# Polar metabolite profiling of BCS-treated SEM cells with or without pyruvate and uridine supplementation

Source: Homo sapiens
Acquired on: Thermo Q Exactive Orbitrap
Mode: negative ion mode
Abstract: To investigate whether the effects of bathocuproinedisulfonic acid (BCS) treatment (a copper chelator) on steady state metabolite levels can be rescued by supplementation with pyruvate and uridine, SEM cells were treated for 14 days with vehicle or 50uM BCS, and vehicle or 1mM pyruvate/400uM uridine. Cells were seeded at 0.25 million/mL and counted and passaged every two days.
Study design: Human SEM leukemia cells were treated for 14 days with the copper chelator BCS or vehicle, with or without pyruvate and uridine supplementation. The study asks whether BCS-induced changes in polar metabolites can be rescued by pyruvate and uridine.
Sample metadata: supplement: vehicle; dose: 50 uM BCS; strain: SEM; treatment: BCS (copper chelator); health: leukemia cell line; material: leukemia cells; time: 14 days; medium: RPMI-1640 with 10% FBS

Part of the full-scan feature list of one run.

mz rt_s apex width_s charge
178.927 195 1.5e5 8 -
212.974 195 1.4e5 8 -
185.112 195 1.2e5 86 -
130.017 195 1.2e5 10 -
821.577 195 7.7e4 11 -
491.883 197 1.8e5 36 -
151.005 197 1.3e5 9 -
224.986 197 1.1e5 16 -
238.072 198 2.2e5 17 -
170.009 198 1.4e6 16 -
167.994 198 7.9e5 13 -
204.981 198 5.2e5 13 -
179.000 198 4.4e5 33 -
121.983 198 1.6e5 13 -
186.004 198 1.4e5 16 -
96.970 198 1.4e5 48 -
117.056 198 1.2e5 23 -
194.006 198 6.4e4 8 -
241.144 198 6.3e4 8 -
458.963 199 7.7e4 22 -
290.979 200 5.8e5 18 1
322.980 200 3.0e5 19 1
186.114 200 2.8e5 35 -
126.987 200 1.3e5 6 -
106.995 200 1.3e5 7 -
282.252 200 9.1e4 10 -
672.909 200 8.6e4 19 -
277.975 200 7.9e4 4 -
458.842 201 1.1e5 21 -
458.857 201 9.0e4 19 -
135.030 201 5.2e5 115 -
161.009 201 3.5e5 15 -
151.998 201 1.4e5 15 -
159.066 201 1.2e5 13 -
398.994 201 7.8e4 16 -
288.015 201 7.3e4 12 -
393.989 201 6.7e4 6 -
449.922 201 6.5e4 9 -
337.980 201 6.4e4 7 -
461.907 203 7.2e5 27 -
552.934 203 3.9e5 9 1
584.908 203 1.4e5 13 -
207.995 203 1.3e5 15 -
276.981 203 1.1e5 11 -
118.041 203 1.1e5 6 -
166.040 203 9.5e4 10 -
144.111 203 9.1e4 6 -
93.019 203 8.7e4 24 -
574.919 203 7.9e4 6 -
249.170 203 7.2e4 3 -
448.919 204 3.1e5 22 -
71.014 204 1.8e5 21 -
184.969 204 1.8e5 9 -
151.000 204 1.1e5 16 -
744.556 204 1.1e5 9 -
117.019 206 6.3e5 19 -
398.002 206 3.2e5 27 -
275.987 206 2.4e5 15 -
106.996 206 2.1e5 7 -
908.839 206 1.9e5 15 -
848.607 206 1.4e5 10 -
185.027 206 8.8e4 6 -
236.105 206 7.2e4 6 -
263.955 206 6.0e4 4 -
427.893 207 1.0e5 9 -
150.986 207 4.9e5 34 -
94.996 207 2.3e5 6 -
379.007 207 2.2e5 22 -
178.929 207 1.6e5 12 -
88.004 207 1.5e5 98 -
154.014 207 1.4e5 13 -
298.047 207 1.1e5 33 -
341.957 207 9.7e4 10 -
97.983 207 9.4e4 9 -
383.974 208 9.0e4 7 -
876.868 209 5.0e5 18 -
414.919 209 2.8e5 9 -
426.701 209 2.7e5 9 -
878.865 209 2.6e5 16 -
886.858 209 2.5e5 18 -
149.991 209 1.9e5 63 -
155.988 209 1.7e5 6 -
92.021 209 1.6e5 68 -
96.999 209 1.3e5 7 -
184.894 209 1.3e5 12 -
80.980 209 1.2e5 6 -
148.946 209 1.1e5 16 -
307.961 209 1.0e5 7 -
367.980 209 9.8e4 10 -
244.026 209 6.8e4 9 -
427.180 210 1.8e5 5 -
855.890 210 4.3e5 19 -
172.954 210 1.5e5 7 -
126.986 210 1.3e5 6 -
228.945 210 1.2e5 7 -
130.017 210 1.2e5 7 -
152.939 210 9.7e4 7 -
402.967 210 7.9e4 7 -
520.962 211 2.9e5 9 -
151.963 212 7.5e5 49 -
